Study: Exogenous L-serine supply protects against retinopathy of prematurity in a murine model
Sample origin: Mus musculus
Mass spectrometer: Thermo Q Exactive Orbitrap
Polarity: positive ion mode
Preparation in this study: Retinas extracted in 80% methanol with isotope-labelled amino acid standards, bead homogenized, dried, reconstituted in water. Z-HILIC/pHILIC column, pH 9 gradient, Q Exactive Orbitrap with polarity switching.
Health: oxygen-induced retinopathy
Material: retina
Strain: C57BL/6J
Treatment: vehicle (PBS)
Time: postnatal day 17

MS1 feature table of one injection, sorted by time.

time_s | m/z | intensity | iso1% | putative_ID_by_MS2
756 | 336.0862 | 3.9e5 | - |
757 | 176.1024 | 3.8e6 | 5 |
757 | 146.1495 | 2.9e5 | 7 |
759 | 364.0640 | 3.0e5 | 13 |
760 | 146.1170 | 3.2e7 | 8 |
760 | 106.0500 | 4.8e6 | 3 |
761 | 88.0397 | 5.0e5 | - |
763 | 156.0762 | 1.5e7 | 6 |
763 | 76.0398 | 8.4e6 | 2 |
763 | 110.0714 | 5.8e6 | 4 |
763 | 165.0874 | 5.7e6 | - |
763 | 118.0791 | 1.7e6 | - |
763 | 276.1907 | 7.7e5 | 14 |
764 | 176.1275 | 3.6e5 | 8 |
767 | 86.0605 | 9.3e5 | 4 |
767 | 128.0817 | 4.1e5 | - |
768 | 146.0920 | 3.4e7 | 6 |
768 | 189.1226 | 7.3e5 | 7 |
768 | 132.1040 | 3.2e5 | - |
768 | 147.0889 | 3.0e5 | 5 |
771 | 118.0611 | 3.2e7 | 0 |
771 | 277.1019 | 9.1e6 | 10 | .gamma.-Glutamyl-L-glutamic Acid, C10H16N2O7 [M+H]+
771 | 119.0644 | 1.0e6 | - |
771 | 447.0663 | 3.8e5 | 13 |
771 | 101.0348 | 3.7e5 | - |
771 | 112.0507 | 3.3e5 | - |
771 | 119.0581 | 3.2e5 | - |
771 | 324.0580 | 2.9e5 | 8 |
774 | 152.0484 | 3.1e6 | 2 |
774 | 216.0623 | 1.7e6 | 5 |
776 | 160.1080 | 1.4e6 | 5 |
778 | 160.0954 | 2.9e5 | 9 |
780 | 160.1326 | 4.0e7 | 9 | C8H18NO2+
780 | 122.0811 | 3.4e5 | - |
780 | 168.0683 | 3.3e5 | - |
783 | 229.1174 | 3.4e5 | 11 |
783 | 160.1685 | 3.0e5 | 8 |
784 | 142.0260 | 5.2e6 | 2 |
784 | 283.0444 | 8.1e5 | 4 |
786 | 176.1023 | 7.3e6 | 5 |
786 | 113.0710 | 6.3e5 | 4 |
787 | 159.0759 | 6.5e6 | 5 |
789 | 104.0899 | 8.5e5 | - |
789 | 104.0507 | 5.7e5 | - |
789 | 87.0587 | 3.5e5 | - |
793 | 104.0707 | 1.2e8 | 0 |
793 | 87.0444 | 4.5e7 | 0 |
793 | 86.0604 | 4.2e7 | 0 |
793 | 105.0740 | 5.5e6 | 1 |
793 | 69.0340 | 5.4e6 | 3 |
793 | 88.0477 | 2.1e6 | 1 |
793 | 68.0500 | 1.2e6 | 4 |
793 | 80.0499 | 1.1e6 | 5 |
794 | 79.0421 | 5.9e5 | 7 |
797 | 104.0518 | 8.2e5 | 6 |
797 | 104.0903 | 7.2e5 | - |
797 | 87.0300 | 3.4e5 | 8 |
797 | 87.0594 | 3.0e5 | - |
798 | 86.0462 | 3.2e5 | - |
799 | 104.0514 | 4.9e5 | - |
801 | 427.0942 | 9.1e5 | 10 |
805 | 147.0760 | 5.1e5 | 4 |
805 | 130.0497 | 5.0e5 | - |
805 | 175.0820 | 2.7e5 | 5 |
806 | 118.0862 | 3.2e5 | 4 |
807 | 291.1288 | 7.1e5 | 8 |
811 | 184.0265 | 4.0e5 | - |
811 | 168.0684 | 3.5e5 | - |
812 | 184.1180 | 1.2e6 | - |
817 | 367.1380 | 6.1e6 | 9 | C10H29N2O8P2+
817 | 184.0277 | 1.0e6 | - |
817 | 427.1051 | 4.8e5 | 10 |
820 | 184.0726 | 1.6e8 | 6 |
820 | 262.0497 | 5.3e6 | - |
820 | 613.1580 | 3.2e6 | 21 |
820 | 307.0821 | 2.7e6 | 3 |
820 | 124.9997 | 2.1e6 | 2 |
820 | 86.0969 | 1.4e6 | 4 |
820 | 98.9845 | 9.9e5 | - |
820 | 104.1072 | 5.8e5 | 6 |
820 | 286.0861 | 5.3e5 | 8 |
820 | 185.0699 | 4.6e5 | - |
820 | 307.5840 | 4.5e5 | 19 |
824 | 184.0280 | 1.2e6 | 6 |
827 | 227.1131 | 2.0e6 | 8 | Carnosine, C9H14N4O3 [M+H]+
827 | 184.0270 | 8.8e5 | - |
834 | 206.0546 | 7.2e5 | 5 |
838 | 184.1169 | 3.5e5 | - |
838 | 184.0263 | 3.4e5 | - |
843 | 399.1433 | 5.4e5 | 13 |
852 | 126.0218 | 4.3e5 | - |
889 | 464.0804 | 2.7e5 | 15 |
898 | 122.0811 | 5.0e5 | - |
932 | 304.1606 | 3.2e5 | 10 |
936 | 367.1333 | 2.6e6 | 12 |
936 | 212.0546 | 4.8e5 | 8 |
936 | 258.0600 | 3.3e5 | 12 |
938 | 322.0758 | 1.1e7 | 11 | C11H16NO10+
938 | 344.0576 | 8.8e6 | 11 | C11H15NNaO10+
938 | 360.0313 | 1.5e6 | 10 |
938 | 304.0653 | 1.4e6 | 10 |
938 | 665.1266 | 1.3e6 | 20 |
938 | 194.0442 | 7.0e5 | 9 |
938 | 276.0705 | 5.4e5 | 10 |
938 | 286.0547 | 3.8e5 | 12 |
941 | 168.0685 | 3.4e5 | - |
986 | 229.0496 | 3.1e5 | 7 |
986 | 239.0006 | 2.6e5 | - |
995 | 189.0571 | 3.8e5 | - |
999 | 257.9319 | 2.9e6 | 0 |
999 | 262.8873 | 7.4e5 | - |
999 | 165.0210 | 5.6e5 | - |
1025 | 242.6412 | 4.9e5 | 22 |
1087 | 104.1261 | 3.4e5 | - |
1091 | 104.1264 | 7.6e5 | - |
1097 | 104.1070 | 9.3e7 | 0 |
1098 | 105.1103 | 5.3e6 | 2 |
1100 | 104.0886 | 3.5e5 | - |
1102 | 104.1261 | 9.9e5 | 5 |
1106 | 137.0705 | 6.6e5 | 6 |
1110 | 104.0879 | 6.3e5 | 5 |
1111 | 104.0878 | 6.8e5 | 5 |
1113 | 104.1257 | 4.4e5 | - |
1115 | 104.1263 | 5.0e5 | - |
1116 | 104.0879 | 4.7e5 | - |
1119 | 104.0882 | 3.7e5 | - |
1124 | 132.0764 | 3.3e5 | - |
1175 | 203.1495 | 5.7e5 | 7 |
1190 | 132.0765 | 5.1e5 | - |
1190 | 104.0709 | 3.0e5 | 4 |
1193 | 86.0968 | 4.0e6 | 0 |
1194 | 239.0005 | 3.5e5 | - |
1229 | 133.0968 | 1.3e6 | 4 |
1229 | 116.0706 | 1.2e6 | 5 |
1229 | 115.0866 | 2.9e5 | 5 |
1269 | 229.0495 | 5.4e5 | 6 |
1291 | 128.9533 | 1.0e6 | - |
1308 | 176.8747 | 1.5e6 | 1 |
1312 | 94.9299 | 1.6e6 | - |
1317 | 282.8384 | 4.0e5 | 3 |
1319 | 160.9007 | 6.6e6 | 1 |
1320 | 78.9561 | 2.2e6 | - |
1320 | 200.8930 | 6.4e5 | - |
1320 | 322.8308 | 3.0e5 | - |
1325 | 224.9115 | 2.9e5 | - |
1326 | 128.9532 | 3.4e7 | 1 |
1326 | 144.9269 | 2.0e7 | 1 |
1326 | 234.9168 | 4.3e6 | 2 |
1326 | 250.8907 | 3.8e6 | 2 |
1326 | 274.9090 | 2.7e6 | 2 |
1326 | 290.8830 | 2.6e6 | 2 |
1326 | 168.9454 | 2.4e6 | 1 |
1326 | 184.9192 | 2.0e6 | 1 |
1326 | 356.8545 | 1.2e6 | 3 |
1326 | 306.8569 | 1.1e6 | 2 |
1326 | 340.8807 | 1.0e6 | 4 |
1326 | 396.8471 | 6.4e5 | 3 |
1326 | 372.8286 | 5.0e5 | 4 |
1326 | 380.8732 | 4.0e5 | - |
1326 | 334.8727 | 3.7e5 | 5 |
1326 | 412.8210 | 3.3e5 | 4 |
1326 | 318.8988 | 3.3e5 | - |
1326 | 208.9377 | 3.1e5 | - |
1326 | 462.8187 | 2.7e5 | 4 |
1329 | 266.8645 | 1.5e6 | 2 |
1329 | 128.9802 | 2.6e5 | - |
1346 | 147.1122 | 9.4e5 | 5 |
1346 | 130.0860 | 6.2e5 | 5 |
1346 | 84.0812 | 4.7e5 | 5 |
1358 | 175.1183 | 1.2e7 | 7 | Arginine, C6H14N4O2 [M+H]+
1363 | 185.1265 | 4.7e6 | 0 |
1395 | 189.1591 | 4.2e5 | - |
1406 | 246.1804 | 2.1e6 | 10 |
1406 | 161.1280 | 5.7e5 | 6 |
